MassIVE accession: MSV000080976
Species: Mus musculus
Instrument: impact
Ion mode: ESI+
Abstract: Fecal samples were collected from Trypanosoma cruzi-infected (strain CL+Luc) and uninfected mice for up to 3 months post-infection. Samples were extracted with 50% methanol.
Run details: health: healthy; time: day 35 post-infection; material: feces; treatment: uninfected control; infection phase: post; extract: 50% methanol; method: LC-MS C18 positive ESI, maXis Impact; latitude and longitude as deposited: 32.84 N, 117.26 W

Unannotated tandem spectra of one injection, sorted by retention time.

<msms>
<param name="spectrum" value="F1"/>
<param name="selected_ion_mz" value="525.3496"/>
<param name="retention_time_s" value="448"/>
<x>117.0935 165.0909 184.0750 233.1820 331.1749 389.2495 496.3300 496.8393 497.3421 505.3078 506.3139</x>
<RelativeIntensity>0.533 0.348 1.000 0.324 0.448 0.305 0.761 0.730 0.367 0.548 0.363</RelativeIntensity>
</msms>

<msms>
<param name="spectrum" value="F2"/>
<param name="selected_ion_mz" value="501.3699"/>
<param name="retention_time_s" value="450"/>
<x>131.0729 157.1230 211.1530 467.3091 498.3203 499.2942 499.3406 499.3762</x>
<RelativeIntensity>0.217 0.178 0.202 0.319 0.215 0.363 0.552 1.000</RelativeIntensity>
</msms>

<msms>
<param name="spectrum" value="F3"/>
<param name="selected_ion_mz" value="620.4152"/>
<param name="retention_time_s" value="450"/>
<x>103.0440 103.0793 117.0968 131.0741 132.0801 165.0948 175.1368 288.1606 289.9430 331.9513 333.9615 351.9627 353.1992 371.2176 393.9713 413.9762 415.9736 416.9503 455.9857 457.9900 475.9931 477.9926 478.9894 484.2520 502.2581 539.9495 540.0064 541.0104 558.0197 559.0120 584.3871 584.8885 585.3845 617.3770 617.4501 618.3698</x>
<RelativeIntensity>0.049 0.067 0.105 0.398 0.052 0.125 0.110 0.056 0.087 0.069 0.048 0.062 0.083 0.096 0.136 0.134 0.184 0.049 0.206 0.053 0.231 0.368 0.088 0.066 0.089 0.061 1.000 0.127 0.284 0.054 0.536 0.424 0.150 0.062 0.058 0.055</RelativeIntensity>
</msms>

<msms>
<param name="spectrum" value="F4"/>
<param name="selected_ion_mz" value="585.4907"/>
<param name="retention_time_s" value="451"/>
<x>81.0757 95.0903 97.1062 103.0796 107.0905 109.1051 121.1044 123.1203 131.0738 133.1059 135.1207 137.1363 139.1159 147.1216 149.1363 151.1151 155.1108 161.1349 163.1509 165.0980 177.1309 179.1471 217.1983 235.2106 243.2134 253.2203 261.2238 279.2347 280.2372 297.2442 298.2490 547.3476 547.8535 567.4598 583.3570 583.8604</x>
<RelativeIntensity>0.059 0.115 0.042 0.047 0.043 0.137 0.079 0.079 0.193 0.046 0.101 0.072 0.043 0.063 0.062 0.048 0.055 0.068 0.046 0.066 0.046 0.048 0.068 0.055 0.087 0.060 0.292 1.000 0.186 0.237 0.045 0.089 0.046 0.083 0.273 0.187</RelativeIntensity>
</msms>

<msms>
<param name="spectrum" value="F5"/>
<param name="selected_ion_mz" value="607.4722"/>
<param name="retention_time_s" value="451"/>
<x>131.0747 165.0950 166.0963 177.1318 293.2114 337.2373 338.2412 569.3625 605.3723 605.8733</x>
<RelativeIntensity>0.153 1.000 0.076 0.054 0.066 0.531 0.138 0.065 0.175 0.074</RelativeIntensity>
</msms>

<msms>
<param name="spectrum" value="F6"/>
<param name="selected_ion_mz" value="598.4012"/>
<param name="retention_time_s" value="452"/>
<x>87.0525 99.0859 103.0413 103.0791 109.1048 117.0952 121.1037 123.0485 131.0744 135.1251 159.1210 175.1367 227.1467 233.1746 279.2328 319.2490 337.2553 338.2623 349.2653 403.3652 462.2677 463.2690 464.2782 480.2735 562.3705 562.8702 563.3779 563.8688 569.8830</x>
<RelativeIntensity>0.090 0.108 0.106 0.095 0.107 0.396 0.086 0.148 0.434 0.093 0.106 0.371 0.110 0.152 0.207 0.135 0.508 0.098 0.101 0.229 0.922 0.298 0.126 0.085 1.000 0.628 0.435 0.091 0.114</RelativeIntensity>
</msms>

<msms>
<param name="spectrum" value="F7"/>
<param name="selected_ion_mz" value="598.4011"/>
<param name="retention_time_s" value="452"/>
<x>87.0483 95.0911 99.0825 103.0793 108.0908 115.0791 117.0961 123.0465 126.0247 131.0751 135.1203 140.0743 157.1167 159.1215 163.1019 175.1378 201.0967 209.1348 227.1436 233.1720 263.2047 279.2347 319.2473 337.2557 338.2543 403.3606 462.2703 463.2776 464.2742 522.3240 562.3719 562.8737 563.3733 569.3775 569.8844 593.3519</x>
<RelativeIntensity>0.093 0.085 0.206 0.118 0.169 0.167 0.515 0.267 0.184 0.369 0.077 0.088 0.090 0.083 0.122 0.427 0.083 0.148 0.123 0.080 0.077 0.113 0.107 0.438 0.207 0.236 1.000 0.200 0.099 0.079 0.869 0.477 0.129 0.239 0.121 0.087</RelativeIntensity>
</msms>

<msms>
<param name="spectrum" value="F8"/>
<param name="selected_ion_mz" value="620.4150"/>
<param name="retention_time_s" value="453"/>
<x>87.0487 99.0849 103.0415 108.0921 117.0948 131.0717 148.0102 157.1245 165.0955 175.1368 233.1802 289.9406 331.9572 333.9505 347.1720 349.9654 353.9596 393.9718 413.9804 415.9683 455.9879 457.9783 475.9966 477.9910 478.9955 484.2558 502.2665 520.2585 540.0058 541.0092 558.0155 584.3860 584.8834 585.3947 591.3918 617.3967</x>
<RelativeIntensity>0.075 0.083 0.053 0.073 0.248 0.133 0.056 0.055 0.060 0.171 0.066 0.057 0.100 0.062 0.069 0.055 0.089 0.215 0.149 0.141 0.156 0.096 0.248 0.450 0.068 0.065 0.058 0.058 1.000 0.069 0.369 0.139 0.099 0.073 0.093 0.061</RelativeIntensity>
</msms>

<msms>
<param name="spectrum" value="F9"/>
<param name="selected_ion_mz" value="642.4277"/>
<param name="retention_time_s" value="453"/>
<x>87.0497 103.0440 108.0903 117.0962 157.1299 158.1314 165.0975 175.1380 233.1824 279.2296 313.2000 333.1548 369.1762 391.2027 447.2981 449.2389 469.3665 470.3709 542.2548 606.3927 613.4091 613.9106</x>
<RelativeIntensity>0.254 0.272 0.393 1.000 0.246 0.293 0.327 0.471 0.283 0.209 0.367 0.228 0.212 0.262 0.220 0.346 0.838 0.202 0.325 0.707 0.306 0.367</RelativeIntensity>
</msms>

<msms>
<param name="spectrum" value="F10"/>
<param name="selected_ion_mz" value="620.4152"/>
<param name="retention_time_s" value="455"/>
<x>87.0486 99.0856 103.0433 108.0927 117.0956 131.0772 133.0889 148.0058 157.1262 165.0942 175.1343 233.1804 269.9402 289.9463 309.9644 313.1982 331.9573 373.9629 393.9718 413.9812 415.9721 455.9864 475.9946 477.9906 484.2610 520.2759 521.2943 539.9453 540.0078 541.0129 558.0176 584.3717 591.3966 591.8887 617.3978</x>
<RelativeIntensity>0.092 0.117 0.063 0.065 0.237 0.063 0.081 0.050 0.068 0.259 0.148 0.080 0.058 0.057 0.057 0.060 0.086 0.060 0.238 0.173 0.118 0.161 0.192 0.431 0.063 0.076 0.072 0.068 1.000 0.099 0.398 0.055 0.132 0.067 0.084</RelativeIntensity>
</msms>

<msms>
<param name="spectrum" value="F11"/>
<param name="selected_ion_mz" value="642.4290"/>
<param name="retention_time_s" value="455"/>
<x>87.0484 103.0443 108.0891 115.0799 117.0960 131.0745 133.0909 175.1329 196.1356 233.1754 334.1514 365.1980 369.1775 389.2545 465.3750 469.3643 542.2488 543.2504 565.3138 606.3985 606.8954 607.3655 613.3855 613.8986 623.3572 639.4299</x>
<RelativeIntensity>0.461 0.706 0.550 0.517 0.667 0.622 0.628 0.750 0.583 0.806 0.478 0.606 0.472 0.439 0.911 1.000 0.739 0.678 0.428 0.628 0.506 0.467 0.706 0.500 0.522 0.645</RelativeIntensity>
</msms>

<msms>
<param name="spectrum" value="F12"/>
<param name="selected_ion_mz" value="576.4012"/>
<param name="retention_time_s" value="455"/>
<x>59.0559 79.0702 87.0472 99.0847 103.0433 108.0897 115.0798 117.0957 131.0769 157.1271 175.1364 233.1767 277.2207 309.2349 375.1968 433.2379 491.2824 540.3575 540.8618 547.3627 547.8687 549.3376 574.3406</x>
<RelativeIntensity>0.183 0.183 0.550 0.533 0.264 0.509 0.304 0.966 0.237 0.477 1.000 0.327 0.197 0.172 0.174 0.246 0.254 0.400 0.525 0.353 0.535 0.162 0.164</RelativeIntensity>
</msms>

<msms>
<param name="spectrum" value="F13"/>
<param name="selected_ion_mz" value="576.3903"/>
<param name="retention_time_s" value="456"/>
<x>59.0558 79.0704 87.0492 93.0725 95.0906 99.0855 103.0454 108.0897 117.0952 137.1101 147.1202 151.1514 157.1040 157.1255 175.1355 214.0846 233.1756 235.2070 253.2175 276.0662 375.2026 433.2417 487.3251 491.2672 491.2998 540.3629 547.3712 547.8701 549.3296 550.3267</x>
<RelativeIntensity>0.208 0.308 0.768 0.137 0.205 0.425 0.386 0.225 1.000 0.337 0.129 0.151 0.264 0.614 0.511 0.201 0.365 0.266 0.279 0.347 0.413 0.249 0.162 0.147 0.159 0.416 0.736 0.400 0.147 0.217</RelativeIntensity>
</msms>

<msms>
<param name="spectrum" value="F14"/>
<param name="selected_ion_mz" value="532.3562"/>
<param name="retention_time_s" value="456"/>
<x>103.0817 117.0946 131.0733 175.1369 230.1161 288.1651 389.2520 403.2296 496.2829 496.3302 496.8315 497.3362 497.8402 529.3868 530.3378</x>
<RelativeIntensity>0.033 0.072 0.144 0.054 0.036 0.044 0.045 0.033 0.073 1.000 0.514 0.208 0.035 0.032 0.040</RelativeIntensity>
</msms>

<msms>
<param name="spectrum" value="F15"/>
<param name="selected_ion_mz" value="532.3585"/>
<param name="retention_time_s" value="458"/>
<x>117.0956 131.0756 175.1310 201.1008 230.1213 496.3320 496.8342 497.3384</x>
<RelativeIntensity>0.122 0.200 0.078 0.061 0.057 1.000 0.575 0.291</RelativeIntensity>
</msms>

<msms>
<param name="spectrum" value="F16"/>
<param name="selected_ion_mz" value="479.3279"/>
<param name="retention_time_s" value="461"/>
<x>81.0751 119.0902 121.1048 135.1208 147.1208 165.0951 177.0973 187.0396 205.1254 327.1956 328.1967 395.2586 396.2625 461.3020</x>
<RelativeIntensity>0.094 0.083 0.090 0.100 0.075 0.300 0.073 0.088 0.123 0.549 0.131 1.000 0.229 0.162</RelativeIntensity>
</msms>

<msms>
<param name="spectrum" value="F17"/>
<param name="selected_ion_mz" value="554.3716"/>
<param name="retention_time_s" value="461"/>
<x>89.0642 117.0954 118.0900 131.0889 133.0907 331.1754 505.3043 517.2934 518.3507 525.3558 525.8490</x>
<RelativeIntensity>0.303 0.608 0.227 0.263 0.277 0.443 0.308 0.246 0.216 1.000 0.501</RelativeIntensity>
</msms>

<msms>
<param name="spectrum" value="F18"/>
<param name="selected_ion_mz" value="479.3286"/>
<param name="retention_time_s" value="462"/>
<x>133.0906 135.1212 165.0952 179.0725 187.0397 327.1928 328.2031 395.2566 396.2617 461.3112</x>
<RelativeIntensity>0.229 0.166 0.166 0.178 0.241 1.000 0.196 0.447 0.192 0.239</RelativeIntensity>
</msms>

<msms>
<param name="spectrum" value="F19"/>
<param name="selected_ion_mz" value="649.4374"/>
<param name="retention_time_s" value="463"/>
<x>87.0499 89.0672 103.0783 117.0958 131.0752 133.0906 175.1373 195.1279 385.2239 613.4083 613.9099 614.4057 614.9086 647.4097 647.4670</x>
<RelativeIntensity>0.121 0.100 0.121 0.221 0.570 0.109 0.195 0.111 0.111 1.000 0.701 0.340 0.172 0.106 0.163</RelativeIntensity>
</msms>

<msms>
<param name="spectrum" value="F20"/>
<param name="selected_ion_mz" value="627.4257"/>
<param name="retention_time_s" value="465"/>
<x>87.0485 103.0435 103.0789 117.0935 131.0710 133.0918 157.1301 175.1366 230.1220 233.1794 263.2371 264.2464 281.2470 313.2833 317.1830 335.1860 591.3938 591.8978 592.3984 598.4105 624.0269 625.0338 625.4027</x>
<RelativeIntensity>0.278 0.257 0.177 0.477 0.339 0.209 0.208 0.406 0.193 0.302 0.211 0.151 0.213 0.145 0.142 0.170 1.000 0.747 0.238 0.140 0.436 0.160 0.142</RelativeIntensity>
</msms>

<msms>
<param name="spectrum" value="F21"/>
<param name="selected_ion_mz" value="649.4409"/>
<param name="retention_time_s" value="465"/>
<x>81.0325 87.0506 99.0866 103.0439 108.0917 117.0962 118.0993 131.0769 137.1078 157.1257 175.1361 233.1771 335.2578 336.2622 347.1727 371.2131 613.4062 613.9093 620.4122 646.4576 647.3981</x>
<RelativeIntensity>0.050 0.199 0.069 0.105 0.063 0.338 0.049 0.117 0.058 0.117 0.234 0.109 1.000 0.243 0.060 0.055 0.212 0.106 0.063 0.071 0.061</RelativeIntensity>
</msms>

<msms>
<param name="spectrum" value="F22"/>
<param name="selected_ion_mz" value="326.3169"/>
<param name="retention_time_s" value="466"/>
<x>62.0659 67.0598 69.0758 79.0594 81.0750 83.0900 91.0596 93.0743 95.0894 97.0701 97.1061 99.0845 107.0902 109.1056 111.0846 111.1230 121.1055 123.1183 135.1200 149.1358 153.1328 163.1541 247.2458 265.2552 308.2986 309.2839 310.2897</x>
<RelativeIntensity>0.137 0.079 0.174 0.101 0.180 0.184 0.048 0.253 0.352 0.060 0.182 0.040 0.094 0.225 0.042 0.061 0.415 0.103 0.259 0.124 0.041 0.053 0.064 0.101 1.000 0.712 0.080</RelativeIntensity>
</msms>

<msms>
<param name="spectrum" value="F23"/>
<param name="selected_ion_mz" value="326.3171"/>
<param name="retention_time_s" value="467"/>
<x>62.0647 69.0765 81.0737 83.0907 93.0739 95.0904 97.0687 97.1047 105.0487 107.0890 108.0948 109.1060 121.1043 123.1207 135.1209 149.1367 153.1352 163.1519 165.1711 247.2404 265.2587 308.2976 309.2826 310.2867</x>
<RelativeIntensity>0.131 0.192 0.303 0.304 0.213 0.263 0.083 0.131 0.043 0.127 0.051 0.212 0.335 0.116 0.259 0.097 0.047 0.052 0.060 0.051 0.052 1.000 0.635 0.059</RelativeIntensity>
</msms>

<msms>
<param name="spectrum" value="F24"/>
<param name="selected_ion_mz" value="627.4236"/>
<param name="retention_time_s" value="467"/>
<x>59.0548 79.0702 87.0495 99.0861 103.0433 108.0901 115.0803 117.0959 137.1114 147.0701 157.1278 163.1007 175.1353 195.1560 233.1774 313.2008 389.2520 419.2263 591.3868 591.8899 593.3425 598.4008 598.9099 603.4091 624.0354</x>
<RelativeIntensity>0.113 0.176 0.532 0.257 0.310 0.409 0.137 1.000 0.209 0.125 0.453 0.143 0.638 0.127 0.406 0.110 0.160 0.214 0.185 0.130 0.106 0.320 0.261 0.130 0.620</RelativeIntensity>
</msms>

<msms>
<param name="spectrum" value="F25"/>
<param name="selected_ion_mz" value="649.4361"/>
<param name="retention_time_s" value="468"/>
<x>87.0475 103.0434 108.0899 115.0804 117.0958 118.0859 137.1111 157.1259 165.0941 175.1377 207.1242 233.1759 235.1734 313.2006 347.1647 371.2535 405.2072 463.2498 521.2924 592.0580 613.4031 613.9022 620.4106 620.9161 621.4202 637.3746 646.4747 647.3419 647.4155 647.4566</x>
<RelativeIntensity>0.417 0.232 0.499 0.298 0.979 0.208 0.343 0.224 0.222 1.000 0.224 0.591 0.227 0.274 0.399 0.201 0.216 0.343 0.261 0.208 0.317 0.201 0.744 0.483 0.259 0.367 0.306 0.646 0.425 0.494</RelativeIntensity>
</msms>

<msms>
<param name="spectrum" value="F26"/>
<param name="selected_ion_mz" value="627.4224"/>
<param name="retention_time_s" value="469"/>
<x>87.0481 99.0848 103.0442 108.0917 117.0957 147.0715 157.1265 175.1363 233.1834 303.1450 331.2136 361.1868 371.2416 389.2568 419.2303 477.2650 505.3358 535.3112 591.3975 591.8867 593.3470 598.4009 598.9056 599.4055 624.0352</x>
<RelativeIntensity>0.360 0.279 0.370 0.629 1.000 0.150 0.352 0.491 0.228 0.288 0.185 0.376 0.189 0.253 0.385 0.430 0.186 0.279 0.176 0.153 0.187 0.552 0.370 0.215 0.548</RelativeIntensity>
</msms>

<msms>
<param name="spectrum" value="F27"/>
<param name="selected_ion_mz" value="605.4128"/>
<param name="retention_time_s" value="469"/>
<x>87.0477 99.0850 103.0434 108.0910 117.0960 141.0232 157.1244 165.0952 166.0977 175.1364 233.1767 313.2032 375.2003 389.2533 431.3891 433.2444 491.2879 492.2907 576.3920 576.8911 602.4017 603.4135</x>
<RelativeIntensity>0.097 0.064 0.099 0.120 0.186 0.034 0.092 1.000 0.083 0.146 0.049 0.034 0.057 0.032 0.097 0.034 0.036 0.032 0.093 0.071 0.034 0.043</RelativeIntensity>
</msms>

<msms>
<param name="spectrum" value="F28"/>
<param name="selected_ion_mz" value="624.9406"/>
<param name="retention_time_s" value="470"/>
<x>477.9908 540.0067 558.0161 622.0298 623.0328</x>
<RelativeIntensity>0.039 0.097 0.033 1.000 0.153</RelativeIntensity>
</msms>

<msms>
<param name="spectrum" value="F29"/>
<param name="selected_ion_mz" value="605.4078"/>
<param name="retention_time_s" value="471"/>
<x>87.0498 99.0846 103.0415 108.0906 111.1216 115.0806 117.0960 121.1073 131.0736 132.1040 147.1197 157.1236 161.0853 165.0624 165.0953 166.0968 175.1222 175.1364 233.1798 313.2042 317.1583 375.2022 389.2489 431.3889 433.2392 434.2608 447.2919 491.2863 492.2879 547.6994 549.3195 576.3897 576.8869 577.3922 603.3843 603.4333</x>
<RelativeIntensity>0.145 0.051 0.090 0.083 0.054 0.044 0.252 0.042 0.040 0.048 0.049 0.118 0.051 0.044 1.000 0.044 0.059 0.076 0.065 0.061 0.057 0.065 0.069 0.129 0.104 0.041 0.069 0.079 0.046 0.045 0.073 0.192 0.074 0.077 0.054 0.079</RelativeIntensity>
</msms>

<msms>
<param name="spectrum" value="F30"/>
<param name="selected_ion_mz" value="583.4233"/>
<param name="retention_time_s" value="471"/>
<x>79.0680 86.1047 87.0477 99.0831 103.0435 108.0893 115.0792 117.0954 132.1067 133.1042 137.1132 151.0838 157.1283 175.1367 233.1777 331.1746 505.2944 545.2775 554.3735 555.3762</x>
<RelativeIntensity>0.279 0.316 0.799 0.459 0.364 0.748 0.306 1.000 0.479 0.313 0.507 0.265 0.752 0.752 0.354 0.425 0.316 0.265 0.602 0.388</RelativeIntensity>
</msms>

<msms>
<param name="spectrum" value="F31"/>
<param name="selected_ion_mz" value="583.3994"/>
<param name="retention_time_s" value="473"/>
<x>87.0520 99.0850 108.0889 117.0966 157.1256 175.1360 233.1762 505.2981 528.0268 554.3811 554.8763 555.3774</x>
<RelativeIntensity>0.229 0.298 0.302 0.958 0.185 0.278 0.251 0.263 0.215 1.000 0.612 0.261</RelativeIntensity>
</msms>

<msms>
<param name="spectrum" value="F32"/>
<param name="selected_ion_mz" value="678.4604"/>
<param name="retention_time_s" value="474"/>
<x>103.0738 115.0809 117.0948 131.0750 132.0782 133.0868 175.1354 233.1743 642.4204 642.9223 643.4348 675.4457 676.4404</x>
<RelativeIntensity>0.157 0.219 0.385 1.000 0.221 0.146 0.531 0.245 0.781 0.485 0.192 0.140 0.157</RelativeIntensity>
</msms>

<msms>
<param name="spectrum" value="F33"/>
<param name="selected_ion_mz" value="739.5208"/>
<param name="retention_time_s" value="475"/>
<x>86.1017 87.0492 99.0858 103.0589 108.0902 116.0750 117.0957 120.0853 121.0893 133.0916 157.1271 175.1349 233.1701 234.1783 261.1622 262.1650 263.1413 264.1465 265.1542 346.2757 347.2792 364.2854 365.2911 376.2227 389.2521 459.3601 460.3651 461.3595 477.3706 478.3710 479.3741 624.4373 625.4420 737.4866 737.8917 737.9872</x>
<RelativeIntensity>0.733 0.036 0.036 0.044 0.119 0.536 0.147 0.556 0.067 0.058 0.048 0.069 0.312 0.054 0.150 0.053 0.891 0.147 0.032 0.175 0.066 0.164 0.062 0.040 0.036 0.904 0.292 0.057 0.160 0.036 0.032 0.048 0.040 1.000 0.036 0.961</RelativeIntensity>
</msms>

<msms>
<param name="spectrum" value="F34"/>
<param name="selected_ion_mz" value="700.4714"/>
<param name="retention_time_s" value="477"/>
<x>87.0498 99.0861 103.0432 108.0915 115.0786 117.0951 131.0741 133.0892 137.1099 157.1253 166.1313 175.1368 233.1762 305.1602 313.2032 314.2010 331.2144 333.1594 389.2471 391.1890 449.2344 565.3274 623.3566 671.4357 681.4095</x>
<RelativeIntensity>0.369 0.175 0.204 0.456 0.182 1.000 0.125 0.168 0.229 0.333 0.194 0.483 0.296 0.121 0.121 0.113 0.110 0.147 0.117 0.168 0.128 0.114 0.123 0.142 0.121</RelativeIntensity>
</msms>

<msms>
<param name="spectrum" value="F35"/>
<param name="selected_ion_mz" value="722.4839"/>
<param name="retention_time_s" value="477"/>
<x>81.0354 99.0840 108.0906 115.0807 117.0958 133.0938 157.1087 175.1366 177.1178 233.1812 234.1843 331.2116 389.2566 390.2630 505.3380 667.3873 693.4600 697.4319 719.4990 720.5007</x>
<RelativeIntensity>0.197 0.192 0.190 0.195 1.000 0.243 0.506 0.545 0.141 0.202 0.146 0.266 0.125 0.130 0.122 0.157 0.227 0.130 0.262 0.128</RelativeIntensity>
</msms>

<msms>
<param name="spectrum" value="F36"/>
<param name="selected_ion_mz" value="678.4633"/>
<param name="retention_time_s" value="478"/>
<x>79.0702 81.0341 87.0485 99.0851 103.0440 108.0903 115.0799 117.0952 133.0908 137.1134 157.1261 175.1367 207.1254 233.1782 313.1978 347.1651 371.2479 389.2489 405.2187 463.2582 521.2887 536.5058 579.3369 649.4324 649.9407 675.4207</x>
<RelativeIntensity>0.150 0.170 0.717 0.279 0.350 0.594 0.381 0.934 0.166 0.190 0.283 1.000 0.197 0.424 0.221 0.150 0.166 0.182 0.203 0.154 0.164 0.197 0.277 0.258 0.160 0.229</RelativeIntensity>
</msms>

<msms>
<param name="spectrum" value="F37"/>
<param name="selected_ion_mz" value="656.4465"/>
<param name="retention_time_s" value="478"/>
<x>87.0489 99.0841 108.0899 115.0793 117.0953 131.0746 137.1107 157.1298 166.1346 175.1378 176.1435 177.1157 204.1579 231.1755 233.1772 234.1918 291.2152 361.1823 419.2184 535.3138 596.0795 596.3860 620.4102 620.9198 627.4264 627.9214</x>
<RelativeIntensity>0.521 0.162 0.260 0.304 1.000 0.270 0.392 0.281 0.158 0.687 0.194 0.145 0.167 0.146 0.342 0.183 0.247 0.145 0.188 0.169 0.156 0.171 0.523 0.312 0.163 0.202</RelativeIntensity>
</msms>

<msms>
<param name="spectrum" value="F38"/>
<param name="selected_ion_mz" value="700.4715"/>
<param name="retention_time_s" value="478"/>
<x>87.0498 89.0645 99.0874 103.0464 108.0900 115.0793 117.0952 131.0758 133.0862 157.1071 157.1251 158.0813 175.1367 177.1167 186.1274 233.1797 313.2061 331.2105 333.1537 349.2602 371.2414 389.2584 391.1925 447.2938 449.2377 537.3116 565.3105 653.4106 671.4445 671.9460 681.4030 697.4391</x>
<RelativeIntensity>0.368 0.237 0.282 0.266 0.489 0.208 1.000 0.198 0.178 0.284 0.472 0.163 0.662 0.161 0.254 0.266 0.207 0.198 0.392 0.171 0.136 0.170 0.328 0.245 0.390 0.136 0.176 0.165 0.355 0.155 0.210 0.188</RelativeIntensity>
</msms>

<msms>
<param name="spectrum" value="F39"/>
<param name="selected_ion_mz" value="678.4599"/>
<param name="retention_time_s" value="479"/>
<x>81.0357 87.0488 99.0835 103.0436 108.0901 115.0745 117.0945 121.0914 133.0905 157.1063 157.1252 159.1420 163.0988 165.0857 166.1310 175.1352 177.1174 186.1291 207.1266 233.1792 313.2057 331.2167 347.1737 389.2542 405.2118 447.2906 463.2550 521.2945 637.3848 642.9390 649.4238 649.9321 650.4269 675.4876</x>
<RelativeIntensity>0.157 0.506 0.226 0.387 0.401 0.119 1.000 0.112 0.119 0.341 0.456 0.175 0.133 0.137 0.109 0.639 0.116 0.210 0.119 0.344 0.137 0.129 0.170 0.165 0.302 0.162 0.200 0.154 0.180 0.116 0.348 0.165 0.109 0.169</RelativeIntensity>
</msms>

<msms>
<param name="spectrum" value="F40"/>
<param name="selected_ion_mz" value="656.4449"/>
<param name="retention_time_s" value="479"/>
<x>81.0353 87.0481 99.0860 103.0446 103.0800 108.0911 115.0793 117.0952 131.0731 133.0912 137.1100 147.0674 157.1268 175.1367 186.1264 205.1125 233.1783 313.1997 361.1901 371.2407 389.2519 447.2962 477.2753 535.3112 593.3513 596.0577 596.3880 620.4158 627.4249 627.9229 651.4050 652.4048 653.3971 654.4077</x>
<RelativeIntensity>0.092 0.340 0.247 0.193 0.085 0.270 0.208 1.000 0.082 0.149 0.218 0.102 0.232 0.548 0.125 0.088 0.154 0.208 0.141 0.092 0.097 0.085 0.085 0.134 0.139 0.119 0.082 0.095 0.245 0.151 0.128 0.086 0.160 0.092</RelativeIntensity>
</msms>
